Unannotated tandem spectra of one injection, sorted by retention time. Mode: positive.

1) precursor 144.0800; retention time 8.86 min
| m/z | rel. int. |
|---|---|
| 71.087 | 2 |
| 85.030 | 4 |
| 99.074 | 28 |
| 100.140 | 2 |
| 101.031 | 8 |
| 117.093 | 21 |
| 126.154 | 11 |
| 127.058 | 100 |

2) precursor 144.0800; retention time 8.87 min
| m/z | rel. int. |
|---|---|
| 99.084 | 37 |
| 101.055 | 3 |
| 114.074 | 3 |
| 115.052 | 3 |
| 116.139 | 14 |
| 117.160 | 14 |
| 126.124 | 12 |
| 127.044 | 100 |

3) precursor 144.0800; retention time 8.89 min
| m/z | rel. int. |
|---|---|
| 99.072 | 24 |
| 101.039 | 3 |
| 111.064 | 3 |
| 112.083 | 34 |
| 113.018 | 2 |
| 126.067 | 14 |
| 127.042 | 100 |

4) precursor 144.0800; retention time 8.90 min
| m/z | rel. int. |
|---|---|
| 85.049 | 4 |
| 88.113 | 4 |
| 98.104 | 18 |
| 99.056 | 37 |
| 101.069 | 5 |
| 111.046 | 4 |
| 112.084 | 47 |
| 126.054 | 18 |
| 127.046 | 100 |
| 128.148 | 2 |

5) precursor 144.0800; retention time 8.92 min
| m/z | rel. int. |
|---|---|
| 98.112 | 12 |
| 99.112 | 29 |
| 101.111 | 3 |
| 102.081 | 3 |
| 109.139 | 3 |
| 111.099 | 4 |
| 112.092 | 21 |
| 116.134 | 6 |
| 126.121 | 15 |
| 127.025 | 100 |

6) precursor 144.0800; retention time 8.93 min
| m/z | rel. int. |
|---|---|
| 84.110 | 9 |
| 99.096 | 40 |
| 101.104 | 5 |
| 112.095 | 25 |
| 113.139 | 3 |
| 116.154 | 9 |
| 117.141 | 8 |
| 127.074 | 100 |

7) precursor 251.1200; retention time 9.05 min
| m/z | rel. int. |
|---|---|
| 190.919 | 5 |
| 205.064 | 8 |
| 207.046 | 5 |
| 208.768 | 5 |
| 218.979 | 20 |
| 222.949 | 100 |
| 233.103 | 18 |

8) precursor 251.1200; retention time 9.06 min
| m/z | rel. int. |
|---|---|
| 190.971 | 7 |
| 194.182 | 2 |
| 205.056 | 10 |
| 207.051 | 6 |
| 209.121 | 2 |
| 218.954 | 23 |
| 223.025 | 100 |
| 233.141 | 16 |
| 237.065 | 4 |

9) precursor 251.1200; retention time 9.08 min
| m/z | rel. int. |
|---|---|
| 191.079 | 3 |
| 205.023 | 9 |
| 206.177 | 3 |
| 207.024 | 6 |
| 209.047 | 4 |
| 215.197 | 2 |
| 218.993 | 21 |
| 221.033 | 2 |
| 222.987 | 100 |
| 233.085 | 12 |
| 237.078 | 3 |

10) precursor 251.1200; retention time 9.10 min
| m/z | rel. int. |
|---|---|
| 191.181 | 5 |
| 204.979 | 9 |
| 207.021 | 5 |
| 209.117 | 3 |
| 219.000 | 22 |
| 223.014 | 100 |
| 233.177 | 15 |
| 237.117 | 2 |

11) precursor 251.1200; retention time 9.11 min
| m/z | rel. int. |
|---|---|
| 190.976 | 5 |
| 204.986 | 7 |
| 207.097 | 7 |
| 209.076 | 4 |
| 218.977 | 20 |
| 221.166 | 3 |
| 223.001 | 100 |
| 233.104 | 15 |

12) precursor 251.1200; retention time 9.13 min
| m/z | rel. int. |
|---|---|
| 191.012 | 4 |
| 204.974 | 10 |
| 207.048 | 5 |
| 209.054 | 4 |
| 218.949 | 23 |
| 223.011 | 100 |
| 233.027 | 15 |
| 236.990 | 2 |

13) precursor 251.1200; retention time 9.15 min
| m/z | rel. int. |
|---|---|
| 190.997 | 5 |
| 205.049 | 9 |
| 207.017 | 6 |
| 209.034 | 4 |
| 218.974 | 24 |
| 223.019 | 100 |
| 233.070 | 13 |

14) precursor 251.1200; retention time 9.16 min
| m/z | rel. int. |
|---|---|
| 190.916 | 5 |
| 204.986 | 11 |
| 207.023 | 6 |
| 209.035 | 4 |
| 215.146 | 2 |
| 219.036 | 19 |
| 223.032 | 100 |
| 233.075 | 13 |
| 237.114 | 3 |

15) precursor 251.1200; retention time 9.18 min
| m/z | rel. int. |
|---|---|
| 190.957 | 5 |
| 204.956 | 15 |
| 207.021 | 5 |
| 209.091 | 4 |
| 218.993 | 18 |
| 221.061 | 2 |
| 223.013 | 100 |
| 233.116 | 13 |
| 237.050 | 3 |

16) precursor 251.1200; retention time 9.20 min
| m/z | rel. int. |
|---|---|
| 147.145 | 2 |
| 191.062 | 4 |
| 204.993 | 16 |
| 206.142 | 2 |
| 207.041 | 6 |
| 209.028 | 4 |
| 219.026 | 21 |
| 223.005 | 100 |
| 233.109 | 15 |
| 237.006 | 3 |

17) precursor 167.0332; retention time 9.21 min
| m/z | rel. int. |
|---|---|
| 95.078 | 3 |
| 97.097 | 4 |
| 107.134 | 6 |
| 111.144 | 4 |
| 120.131 | 18 |
| 121.113 | 22 |
| 123.143 | 5 |
| 125.067 | 8 |
| 127.001 | 90 |
| 127.946 | 2 |
| 134.939 | 100 |
| 137.010 | 14 |
| 139.035 | 66 |
| 148.057 | 2 |
| 149.053 | 58 |

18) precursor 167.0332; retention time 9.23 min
| m/z | rel. int. |
|---|---|
| 81.063 | 6 |
| 105.059 | 11 |
| 120.102 | 23 |
| 121.125 | 21 |
| 122.141 | 2 |
| 123.090 | 6 |
| 125.148 | 6 |
| 127.028 | 100 |
| 134.982 | 89 |
| 136.136 | 2 |
| 137.077 | 18 |
| 139.042 | 85 |
| 140.123 | 2 |
| 149.030 | 59 |

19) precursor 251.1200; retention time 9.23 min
| m/z | rel. int. |
|---|---|
| 147.129 | 4 |
| 190.980 | 4 |
| 204.985 | 17 |
| 207.051 | 4 |
| 208.975 | 3 |
| 218.978 | 18 |
| 222.993 | 100 |
| 233.098 | 13 |
| 237.080 | 3 |

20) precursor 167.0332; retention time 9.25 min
| m/z | rel. int. |
|---|---|
| 81.042 | 5 |
| 95.133 | 2 |
| 97.071 | 3 |
| 107.107 | 8 |
| 120.105 | 16 |
| 123.098 | 6 |
| 127.049 | 100 |
| 134.983 | 79 |
| 137.061 | 16 |
| 138.035 | 3 |
| 139.054 | 67 |
| 140.061 | 2 |
| 149.078 | 52 |
| 150.148 | 3 |
| 153.131 | 2 |

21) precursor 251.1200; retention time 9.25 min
| m/z | rel. int. |
|---|---|
| 147.126 | 3 |
| 190.977 | 5 |
| 204.973 | 16 |
| 207.020 | 6 |
| 209.085 | 3 |
| 218.961 | 19 |
| 223.004 | 100 |
| 233.122 | 11 |
| 237.012 | 3 |

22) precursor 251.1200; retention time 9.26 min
| m/z | rel. int. |
|---|---|
| 147.134 | 2 |
| 191.001 | 4 |
| 205.002 | 17 |
| 207.039 | 7 |
| 208.989 | 4 |
| 219.013 | 18 |
| 223.005 | 100 |
| 233.101 | 13 |
| 237.062 | 2 |

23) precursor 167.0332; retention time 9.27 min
| m/z | rel. int. |
|---|---|
| 81.022 | 7 |
| 97.070 | 3 |
| 105.084 | 16 |
| 107.135 | 8 |
| 111.147 | 6 |
| 120.067 | 24 |
| 121.087 | 24 |
| 123.123 | 8 |
| 125.118 | 8 |
| 126.988 | 100 |
| 131.103 | 3 |
| 134.958 | 91 |
| 136.119 | 2 |
| 137.033 | 23 |
| 139.056 | 88 |
| 148.120 | 4 |
| 149.049 | 66 |
| 150.025 | 3 |

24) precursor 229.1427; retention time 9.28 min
| m/z | rel. int. |
|---|---|
| 83.092 | 5 |
| 101.119 | 2 |
| 111.102 | 7 |
| 129.101 | 40 |
| 141.064 | 4 |
| 147.069 | 42 |
| 183.059 | 3 |
| 185.159 | 3 |
| 193.110 | 13 |
| 197.044 | 9 |
| 201.058 | 7 |
| 211.142 | 100 |

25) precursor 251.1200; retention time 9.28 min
| m/z | rel. int. |
|---|---|
| 190.984 | 4 |
| 205.029 | 13 |
| 207.060 | 6 |
| 209.053 | 4 |
| 219.027 | 15 |
| 223.047 | 100 |
| 233.162 | 11 |
| 237.028 | 3 |

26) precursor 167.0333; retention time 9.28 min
| m/z | rel. int. |
|---|---|
| 81.071 | 5 |
| 95.116 | 3 |
| 105.058 | 19 |
| 109.086 | 7 |
| 120.118 | 27 |
| 121.088 | 27 |
| 123.103 | 10 |
| 127.053 | 100 |
| 128.056 | 3 |
| 135.003 | 87 |
| 137.040 | 23 |
| 138.104 | 3 |
| 139.066 | 75 |
| 149.067 | 70 |
| 149.956 | 3 |

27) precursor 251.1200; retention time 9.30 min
| m/z | rel. int. |
|---|---|
| 191.101 | 3 |
| 204.993 | 12 |
| 207.050 | 7 |
| 209.020 | 5 |
| 219.030 | 19 |
| 223.007 | 100 |
| 233.135 | 10 |
| 237.089 | 3 |

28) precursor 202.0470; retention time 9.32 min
| m/z | rel. int. |
|---|---|
| 99.971 | 6 |
| 111.052 | 7 |
| 122.076 | 6 |
| 129.110 | 18 |
| 130.095 | 100 |
| 142.181 | 16 |
| 154.198 | 7 |
| 156.078 | 91 |
| 158.110 | 9 |
| 159.165 | 7 |
| 160.069 | 9 |
| 166.110 | 8 |
| 170.037 | 10 |
| 172.098 | 30 |
| 174.183 | 16 |
| 184.153 | 93 |
| 187.209 | 6 |
| 193.188 | 5 |

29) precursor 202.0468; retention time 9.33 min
| m/z | rel. int. |
|---|---|
| 111.122 | 6 |
| 112.106 | 19 |
| 113.096 | 9 |
| 122.150 | 6 |
| 129.115 | 18 |
| 130.067 | 100 |
| 156.054 | 93 |
| 157.052 | 7 |
| 158.145 | 14 |
| 159.138 | 6 |
| 160.129 | 10 |
| 166.185 | 8 |
| 170.157 | 16 |
| 171.973 | 29 |
| 173.167 | 6 |
| 174.165 | 10 |
| 184.054 | 89 |
| 185.030 | 11 |

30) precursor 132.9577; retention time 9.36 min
| m/z | rel. int. |
|---|---|
| 87.080 | 13 |
| 88.036 | 5 |
| 88.998 | 100 |
| 90.006 | 2 |
| 101.057 | 66 |
| 119.099 | 3 |

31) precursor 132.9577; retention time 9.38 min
| m/z | rel. int. |
|---|---|
| 86.109 | 8 |
| 87.047 | 14 |
| 88.009 | 7 |
| 88.979 | 100 |
| 90.096 | 4 |
| 91.056 | 2 |
| 97.077 | 2 |
| 101.000 | 70 |
| 105.068 | 18 |
| 115.124 | 6 |
| 116.080 | 3 |

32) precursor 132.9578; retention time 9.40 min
| m/z | rel. int. |
|---|---|
| 87.084 | 13 |
| 88.100 | 8 |
| 89.025 | 100 |
| 90.047 | 3 |
| 97.116 | 3 |
| 101.018 | 66 |
| 105.105 | 19 |
| 115.053 | 6 |
| 119.111 | 2 |

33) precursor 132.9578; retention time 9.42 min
| m/z | rel. int. |
|---|---|
| 88.053 | 7 |
| 88.990 | 100 |
| 90.075 | 3 |
| 101.028 | 64 |
| 105.098 | 21 |
| 115.112 | 5 |

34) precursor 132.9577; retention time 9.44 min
| m/z | rel. int. |
|---|---|
| 86.079 | 10 |
| 87.079 | 15 |
| 88.987 | 100 |
| 90.032 | 4 |
| 91.115 | 3 |
| 97.125 | 2 |
| 101.074 | 82 |
| 105.082 | 24 |
| 115.137 | 5 |
| 119.047 | 3 |

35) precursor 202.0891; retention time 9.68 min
| m/z | rel. int. |
|---|---|
| 113.113 | 16 |
| 139.101 | 8 |
| 156.129 | 5 |
| 185.093 | 100 |

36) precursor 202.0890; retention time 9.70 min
| m/z | rel. int. |
|---|---|
| 113.079 | 16 |
| 139.074 | 8 |
| 156.065 | 6 |
| 184.215 | 2 |
| 185.048 | 100 |

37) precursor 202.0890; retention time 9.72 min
| m/z | rel. int. |
|---|---|
| 98.129 | 11 |
| 113.078 | 16 |
| 139.102 | 9 |
| 156.095 | 4 |
| 185.062 | 100 |

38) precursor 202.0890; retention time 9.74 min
| m/z | rel. int. |
|---|---|
| 113.084 | 16 |
| 139.095 | 9 |
| 156.117 | 5 |
| 185.057 | 100 |

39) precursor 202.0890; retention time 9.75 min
| m/z | rel. int. |
|---|---|
| 113.081 | 16 |
| 139.056 | 8 |
| 156.095 | 5 |
| 185.031 | 100 |

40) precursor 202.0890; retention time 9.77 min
| m/z | rel. int. |
|---|---|
| 113.117 | 16 |
| 139.090 | 9 |
| 156.146 | 4 |
| 185.077 | 100 |

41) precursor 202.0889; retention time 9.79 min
| m/z | rel. int. |
|---|---|
| 113.059 | 17 |
| 139.064 | 8 |
| 156.075 | 6 |
| 185.059 | 100 |

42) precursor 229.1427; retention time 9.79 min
| m/z | rel. int. |
|---|---|
| 111.150 | 7 |
| 129.104 | 38 |
| 141.067 | 4 |
| 147.106 | 49 |
| 183.144 | 3 |
| 185.111 | 3 |
| 186.125 | 3 |
| 187.216 | 2 |
| 193.157 | 12 |
| 197.028 | 7 |
| 199.166 | 3 |
| 201.090 | 5 |
| 211.137 | 100 |
| 211.766 | 4 |

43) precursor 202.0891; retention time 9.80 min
| m/z | rel. int. |
|---|---|
| 113.105 | 16 |
| 139.124 | 8 |
| 142.188 | 2 |
| 156.119 | 5 |
| 184.165 | 2 |
| 185.126 | 100 |

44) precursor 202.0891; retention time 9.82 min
| m/z | rel. int. |
|---|---|
| 113.082 | 17 |
| 139.124 | 8 |
| 142.181 | 4 |
| 156.101 | 5 |
| 184.149 | 3 |
| 185.094 | 100 |

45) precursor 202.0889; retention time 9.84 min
| m/z | rel. int. |
|---|---|
| 98.119 | 11 |
| 113.080 | 16 |
| 139.055 | 9 |
| 142.168 | 13 |
| 156.080 | 5 |
| 185.057 | 100 |

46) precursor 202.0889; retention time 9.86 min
| m/z | rel. int. |
|---|---|
| 113.072 | 16 |
| 139.060 | 8 |
| 142.179 | 29 |
| 156.116 | 4 |
| 184.162 | 5 |
| 185.056 | 100 |

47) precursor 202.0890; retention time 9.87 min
| m/z | rel. int. |
|---|---|
| 113.087 | 15 |
| 139.110 | 8 |
| 142.175 | 40 |
| 156.112 | 6 |
| 184.160 | 7 |
| 185.087 | 100 |

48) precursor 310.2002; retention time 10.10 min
| m/z | rel. int. |
|---|---|
| 91.071 | 4 |
| 103.086 | 7 |
| 105.134 | 6 |
| 107.109 | 6 |
| 121.133 | 26 |
| 131.103 | 23 |
| 144.108 | 2 |
| 149.093 | 28 |
| 157.050 | 19 |
| 167.106 | 4 |
| 251.181 | 100 |

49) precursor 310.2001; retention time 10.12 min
| m/z | rel. int. |
|---|---|
| 91.109 | 4 |
| 93.115 | 9 |
| 103.084 | 6 |
| 105.120 | 5 |
| 107.096 | 6 |
| 121.133 | 26 |
| 131.121 | 24 |
| 144.084 | 2 |
| 149.108 | 28 |
| 157.036 | 19 |
| 167.108 | 5 |
| 251.164 | 100 |

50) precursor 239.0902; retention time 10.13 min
| m/z | rel. int. |
|---|---|
| 179.064 | 100 |
| 193.084 | 60 |
| 221.101 | 80 |

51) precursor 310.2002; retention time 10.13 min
| m/z | rel. int. |
|---|---|
| 91.101 | 4 |
| 93.112 | 8 |
| 103.105 | 6 |
| 105.142 | 5 |
| 107.121 | 5 |
| 121.153 | 27 |
| 131.118 | 23 |
| 144.117 | 3 |
| 149.109 | 28 |
| 157.056 | 18 |
| 167.086 | 5 |
| 251.184 | 100 |

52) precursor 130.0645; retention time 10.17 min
| m/z | rel. int. |
|---|---|
| 74.091 | 29 |
| 84.075 | 100 |
| 86.057 | 8 |
| 87.011 | 26 |
| 88.092 | 12 |
| 98.086 | 13 |
| 99.121 | 7 |
| 101.037 | 5 |
| 102.113 | 28 |
| 103.082 | 13 |
| 112.096 | 16 |
| 113.094 | 13 |

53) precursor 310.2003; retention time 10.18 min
| m/z | rel. int. |
|---|---|
| 91.086 | 4 |
| 93.122 | 10 |
| 103.108 | 5 |
| 105.129 | 5 |
| 121.150 | 26 |
| 131.107 | 21 |
| 149.111 | 33 |
| 157.068 | 17 |
| 167.137 | 5 |
| 251.188 | 100 |

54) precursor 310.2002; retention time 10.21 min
| m/z | rel. int. |
|---|---|
| 91.095 | 5 |
| 103.062 | 4 |
| 105.130 | 4 |
| 107.131 | 6 |
| 121.117 | 33 |
| 131.137 | 19 |
| 144.112 | 3 |
| 149.127 | 38 |
| 157.063 | 14 |
| 167.114 | 8 |
| 251.183 | 100 |

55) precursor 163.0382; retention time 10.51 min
| m/z | rel. int. |
|---|---|
| 89.096 | 5 |
| 107.117 | 21 |
| 117.066 | 2 |
| 121.060 | 7 |
| 131.085 | 17 |
| 133.042 | 100 |
| 134.080 | 7 |
| 135.046 | 23 |
| 145.116 | 8 |
| 149.147 | 9 |

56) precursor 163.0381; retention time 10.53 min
| m/z | rel. int. |
|---|---|
| 107.107 | 15 |
| 131.036 | 13 |
| 133.071 | 100 |
| 134.147 | 6 |
| 135.089 | 24 |
| 145.190 | 6 |
| 149.156 | 10 |

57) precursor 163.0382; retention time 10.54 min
| m/z | rel. int. |
|---|---|
| 89.067 | 3 |
| 107.115 | 10 |
| 119.123 | 3 |
| 121.084 | 5 |
| 131.014 | 14 |
| 133.064 | 100 |
| 134.053 | 6 |
| 135.093 | 18 |
| 145.177 | 8 |
| 149.039 | 11 |

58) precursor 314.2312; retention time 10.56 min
| m/z | rel. int. |
|---|---|
| 135.122 | 10 |
| 153.129 | 21 |
| 171.097 | 4 |
| 255.203 | 100 |

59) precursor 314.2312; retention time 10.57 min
| m/z | rel. int. |
|---|---|
| 135.151 | 11 |
| 144.142 | 2 |
| 153.149 | 23 |
| 171.088 | 3 |
| 255.249 | 100 |
| 255.898 | 2 |

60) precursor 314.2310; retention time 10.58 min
| m/z | rel. int. |
|---|---|
| 135.167 | 11 |
| 144.152 | 2 |
| 153.156 | 20 |
| 171.144 | 3 |
| 255.229 | 100 |
| 255.835 | 3 |

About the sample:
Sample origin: Homo sapiens
Mass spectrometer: LTQ Orbitrap Velos (Thermo Scientific)
Sample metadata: material: maternal plasma
Study: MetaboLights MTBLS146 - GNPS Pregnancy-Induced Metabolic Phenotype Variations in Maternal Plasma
